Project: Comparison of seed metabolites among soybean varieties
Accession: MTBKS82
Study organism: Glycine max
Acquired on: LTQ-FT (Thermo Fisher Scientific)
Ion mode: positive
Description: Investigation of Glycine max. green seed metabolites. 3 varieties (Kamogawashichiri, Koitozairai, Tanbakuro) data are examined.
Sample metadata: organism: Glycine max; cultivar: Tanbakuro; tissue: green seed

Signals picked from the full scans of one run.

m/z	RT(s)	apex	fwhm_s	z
716.545	3110	1.3e3	39	-
727.493	3110	1.1e3	23	-
1101.500	3110	1.1e3	73	-
1486.954	3110	8.4e2	26	-
1141.614	3110	8.3e2	52	-
810.370	3110	8.0e2	28	-
378.016	3112	2.5e3	87	-
599.426	3112	1.6e3	23	-
697.448	3112	9.8e2	119	-
778.543	3112	9.0e2	13	-
810.354	3112	8.0e2	23	2
236.184	3115	2.8e3	31	-
1140.746	3115	1.1e3	48	-
1118.908	3115	8.1e2	21	-
376.019	3117	2.2e3	21	-
609.228	3117	1.0e3	15	-
724.469	3117	1.0e3	21	-
1083.502	3120	1.8e3	121	-
599.435	3120	1.5e3	16	-
1119.642	3120	1.4e3	75	-
1118.861	3120	1.4e3	69	-
707.382	3123	1.4e3	24	-
704.523	3123	1.1e3	21	-
1119.555	3123	9.5e2	124	-
1101.641	3128	2.2e3	24	-
1120.695	3128	1.2e3	42	-
354.226	3128	9.1e2	16	-
1120.837	3128	7.8e2	18	-
687.496	3131	1.3e3	37	-
573.488	3131	1.3e3	19	-
1123.434	3131	9.3e2	45	-
379.045	3131	7.7e2	37	-
378.029	3133	2.4e3	94	-
1102.798	3133	1.7e3	65	-
919.654	3133	1.3e3	16	-
1103.619	3133	9.7e2	79	-
707.476	3136	2.8e3	51	-
1139.569	3136	1.2e3	209	-
713.511	3136	1.0e3	16	-
1140.709	3136	9.5e2	47	-
766.503	3136	8.3e2	37	-
1118.552	3139	1.4e3	24	-
1102.835	3139	1.1e3	61	-
1118.578	3139	9.6e2	48	-
600.421	3139	8.5e2	21	-
941.676	3139	7.9e2	29	-
377.041	3141	2.2e3	83	-
707.496	3141	1.5e3	32	-
726.498	3144	1.5e3	54	-
583.416	3144	1.4e3	19	-
609.266	3144	1.1e3	82	-
304.640	3144	8.8e2	35	-
810.393	3144	8.6e2	22	-
380.013	3144	8.3e2	27	-
1118.825	3147	1.8e3	35	-
236.185	3149	2.3e3	13	-
810.872	3149	9.5e2	32	-
1133.707	3152	1.3e3	75	-
309.998	3155	1.5e3	71	-
1142.660	3155	1.4e3	60	-
1140.570	3155	1.1e3	146	-
724.457	3157	1.5e3	65	-
378.050	3157	8.7e2	32	-
378.038	3160	3.1e3	16	-
378.030	3160	2.0e3	54	-
596.475	3160	9.6e2	19	-
1102.503	3160	8.1e2	35	-
235.177	3163	2.6e3	43	-
699.596	3168	1.6e3	79	-
541.281	3168	1.5e3	16	-
1125.717	3168	1.2e3	30	-
1019.751	3168	1.0e3	62	-
188.017	3168	9.2e2	90	-
550.839	3168	7.8e2	79	-
1102.787	3171	1.7e3	40	1
919.656	3171	9.2e2	19	-
1125.514	3171	8.3e2	78	-
559.353	3174	1.2e3	164	-
117.589	3174	1.0e3	22	-
1414.935	3174	7.9e2	19	-
1494.732	3176	1.6e3	54	-
1103.650	3179	1.0e3	71	-
1121.643	3179	7.8e2	27	-
1120.756	3182	1.1e3	27	-
378.015	3184	2.6e3	11	-
376.019	3184	2.3e3	67	-
378.050	3184	1.0e3	54	-
725.476	3184	8.9e2	22	-
561.835	3184	8.0e2	30	-
236.184	3190	3.0e3	46	-
1123.836	3190	9.9e2	52	-
379.032	3190	8.3e2	16	-
708.487	3190	7.7e2	30	-
550.829	3193	1.2e3	253	-
562.321	3193	8.6e2	19	-
885.569	3193	8.0e2	33	-
376.019	3195	2.5e3	33	1
380.026	3195	1.2e3	46	-
1103.619	3198	1.0e3	92	-
117.589	3198	9.2e2	11	-
378.046	3201	1.2e3	101	-
810.374	3201	1.1e3	43	-
1132.706	3201	9.9e2	30	-
1140.747	3201	9.2e2	59	-
189.015	3201	9.1e2	65	-
671.466	3201	9.0e2	16	-
431.352	3203	4.3e3	19	1
1119.693	3203	2.9e3	35	-
378.016	3203	2.4e3	30	-
807.387	3203	1.9e3	30	-
1125.717	3206	1.0e3	27	-
117.590	3206	8.2e2	19	-
1487.014	3206	8.1e2	19	-
1101.639	3209	2.1e3	31	-
1124.764	3209	1.5e3	141	-
379.039	3212	4.4e3	301	-
806.384	3212	3.6e3	44	-
380.022	3212	1.5e3	89	-
1132.831	3212	1.0e3	54	-
780.586	3212	7.9e2	39	-
808.380	3214	4.4e3	39	1
1140.547	3214	1.1e3	22	-
431.352	3217	4.4e3	22	-
462.394	3217	1.6e3	36	-
665.495	3217	1.1e3	20	-
1118.779	3220	2.4e3	221	-
726.508	3220	1.7e3	39	-
1118.600	3220	1.0e3	41	-
391.287	3220	8.6e2	27	-
709.481	3222	3.4e3	141	1
378.016	3222	2.5e3	19	-
1140.703	3222	1.6e3	81	-
540.613	3222	1.4e3	14	-
1101.833	3222	1.4e3	117	-
897.604	3222	1.2e3	30	-
1041.485	3226	1.5e3	20	-
382.029	3226	1.2e3	111	-
1139.567	3226	1.2e3	78	-
739.510	3226	1.1e3	30	-
680.480	3229	1.5e3	48	-
687.496	3229	9.4e2	22	-
1038.484	3231	3.0e3	43	1
377.041	3231	2.4e3	124	-
378.030	3231	1.8e3	76	-
1120.695	3231	1.3e3	55	-
695.465	3231	1.2e3	63	-
663.453	3231	9.1e2	14	-
897.575	3234	1.3e3	59	-
1083.689	3237	1.4e3	21	-
1119.813	3237	8.5e2	81	-
376.019	3239	2.0e3	22	-
1124.740	3239	1.9e3	59	-
944.727	3239	1.6e3	13	-
1118.634	3239	1.4e3	84	-
609.267	3239	1.1e3	57	-
750.524	3239	9.7e2	40	-
376.054	3239	8.4e2	100	-
780.523	3239	8.2e2	24	-
283.282	3242	4.2e3	15	-
282.274	3242	2.5e3	23	1
282.288	3242	1.3e3	18	-
1139.701	3244	1.9e3	54	-
765.542	3244	1.3e3	61	-
897.660	3244	1.2e3	48	-
897.683	3244	1.2e3	45	1
724.470	3244	8.9e2	21	-
1118.551	3244	8.6e2	125	-
1101.872	3244	8.1e2	43	-
282.283	3247	3.0e3	20	-
1123.553	3247	2.3e3	127	-
376.019	3247	1.8e3	10	-
282.271	3247	1.3e3	29	-
671.466	3247	8.5e2	24	-
1125.683	3249	5.0e3	270	-
1123.736	3249	2.4e3	127	-
1123.594	3249	2.3e3	143	-
764.538	3252	2.3e3	73	-
1118.579	3252	7.9e2	41	-
695.500	3254	1.2e3	40	-
707.476	3254	1.2e3	22	-
1125.743	3254	9.1e2	35	-
897.551	3254	7.8e2	13	-
236.184	3257	3.2e3	95	-
725.496	3257	2.5e3	48	-
1126.688	3260	1.9e3	27	-
694.496	3260	1.4e3	78	-
117.589	3260	9.5e2	24	-
309.998	3263	1.4e3	125	-
1133.796	3263	1.0e3	27	-
663.453	3263	9.8e2	22	-
1123.466	3263	8.2e2	44	-
583.415	3265	4.0e3	25	-
593.276	3265	2.5e3	19	1
584.418	3268	3.0e3	22	-
1119.695	3271	3.1e3	54	1
583.394	3271	8.1e2	11	-
717.527	3274	1.1e3	16	-
1103.585	3274	8.5e2	60	-
380.038	3276	2.0e3	251	-
1102.793	3276	1.6e3	166	-
1082.496	3276	9.7e2	49	-
304.641	3276	8.3e2	33	-
1104.727	3276	8.3e2	19	-
1494.724	3279	1.7e3	59	-
380.023	3279	1.1e3	125	-
378.051	3279	7.9e2	44	-
378.016	3282	2.3e3	56	-
381.035	3282	1.9e3	14	-
1147.760	3282	1.3e3	38	-
1084.493	3282	1.2e3	14	-
715.576	3282	9.9e2	25	-
1119.830	3282	9.7e2	19	-
897.606	3282	9.6e2	14	-
613.446	3282	8.9e2	25	-
780.471	3282	7.9e2	44	-
377.041	3284	2.1e3	36	-
714.482	3284	1.8e3	33	-
1102.645	3284	1.4e3	22	-
607.266	3284	1.3e3	39	-
715.541	3284	9.7e2	36	-
595.479	3284	7.8e2	27	-
885.553	3287	5.1e3	71	1
714.518	3287	2.3e3	41	1
1315.741	3287	1.1e3	25	1
885.530	3287	8.8e2	11	-
780.493	3287	8.6e2	47	-
1490.084	3290	1.3e3	25	1
792.501	3290	1.3e3	25	-
699.596	3290	1.2e3	94	-
613.458	3293	2.5e3	30	-
613.509	3293	1.6e3	38	1
810.370	3293	8.5e2	91	-
781.509	3293	7.8e2	17	-
806.578	3295	3.1e3	33	1
780.568	3295	1.4e3	27	-
1118.824	3295	1.3e3	17	-
792.522	3295	1.3e3	44	-
782.559	3295	1.1e3	19	-
775.494	3295	9.7e2	30	-
792.478	3295	7.7e2	19	-
715.487	3298	8.5e2	25	-
613.431	3298	8.5e2	28	-
793.566	3301	4.8e3	36	1
794.534	3301	1.2e3	47	-
654.509	3301	1.2e3	22	-
378.015	3304	2.2e3	14	-
609.266	3304	8.1e2	94	-
1132.710	3307	3.2e3	22	-
376.019	3307	2.3e3	66	-
559.353	3307	8.9e2	107	-
1103.759	3307	8.9e2	69	-
583.415	3309	5.1e3	25	1
1119.648	3309	1.2e3	38	-
469.354	3309	1.1e3	99	-
1125.512	3309	8.9e2	39	-
726.508	3312	1.6e3	36	-
1118.862	3312	1.0e3	63	-
1134.799	3312	8.9e2	33	-
235.177	3315	2.8e3	106	1
1125.714	3315	1.7e3	105	-
1119.826	3317	1.1e3	22	-
872.524	3320	8.4e2	22	-
583.393	3320	7.8e2	19	-
1101.637	3323	1.6e3	42	1
376.019	3326	2.3e3	25	-
727.511	3326	9.6e2	53	-
1123.865	3326	8.7e2	28	-
1119.658	3326	8.7e2	14	-
885.530	3328	7.8e2	58	-
1123.819	3331	1.2e3	27	-
378.039	3334	3.1e3	17	-
1139.700	3334	1.8e3	52	-
1083.688	3334	8.2e2	19	-
1123.833	3334	7.9e2	25	-
1123.759	3337	2.5e3	110	-
378.016	3337	2.2e3	19	-
117.589	3337	8.6e2	22	-
724.457	3340	9.3e2	77	-
1142.660	3342	1.3e3	105	-
871.551	3342	1.1e3	33	-
379.031	3342	8.7e2	69	-
1124.595	3345	1.6e3	69	-
308.001	3345	1.3e3	105	-
595.472	3345	8.3e2	14	-
1494.714	3348	1.6e3	39	-
810.440	3348	1.1e3	30	-
1139.614	3351	2.6e3	97	-
1082.497	3351	1.3e3	39	-
1124.512	3353	1.8e3	91	-
794.534	3353	9.8e2	14	-
1081.613	3356	1.0e3	55	-
377.041	3362	2.2e3	110	-
1132.876	3362	1.3e3	47	-
1123.431	3362	8.2e2	50	-
740.486	3365	9.8e2	17	-
561.819	3367	1.1e3	50	-
1123.737	3370	2.7e3	91	-
717.526	3370	1.4e3	36	-
377.044	3370	1.2e3	53	-
1119.814	3370	1.0e3	39	-
810.942	3370	9.0e2	39	-
780.494	3370	8.4e2	47	-
380.027	3373	1.1e3	47	-
1123.509	3376	2.6e3	113	-
1124.556	3376	1.9e3	105	-
728.523	3378	1.7e3	86	-
709.481	3378	1.7e3	25	1
872.554	3378	1.7e3	33	-
703.511	3378	1.1e3	83	-
1104.730	3378	8.1e2	47	-
872.528	3381	1.4e3	44	-
188.017	3381	9.8e2	22	-
1119.656	3381	8.1e2	22	-
376.019	3384	2.1e3	47	-
1124.742	3384	2.0e3	94	-
871.627	3384	1.5e3	66	-
1123.788	3384	1.2e3	19	-
709.470	3384	9.2e2	22	-
562.321	3384	8.1e2	64	-
1119.751	3387	3.0e3	27	-
1124.596	3387	1.7e3	50	-
1123.820	3387	1.2e3	47	-
1123.898	3387	8.7e2	22	-
551.425	3389	2.8e3	17	-
871.601	3389	2.1e3	58	-
872.629	3389	1.3e3	28	-
871.499	3389	9.7e2	36	-
1140.570	3389	9.4e2	104	-
568.428	3392	2.5e3	30	-
552.428	3392	1.8e3	14	-
585.430	3392	1.1e3	17	-
567.420	3392	1.0e3	19	-
1102.832	3392	8.5e2	25	-
871.524	3395	1.9e3	44	-
808.548	3398	3.0e3	8	-
1134.710	3398	1.6e3	36	-
741.526	3400	4.6e3	16	-
738.507	3400	4.4e3	38	-
1132.792	3400	4.3e3	14	1
1132.835	3400	3.4e3	16	1
780.513	3400	2.9e3	14	-
872.468	3400	2.7e3	14	-
781.496	3400	1.6e3	16	-
740.548	3400	1.3e3	16	-
1133.881	3400	1.1e3	14	-
1133.569	3400	8.2e2	16	-
859.561	3403	3.9e3	8	-
833.471	3403	3.7e3	11	-
835.488	3403	2.6e3	11	-
714.519	3403	1.5e3	19	-
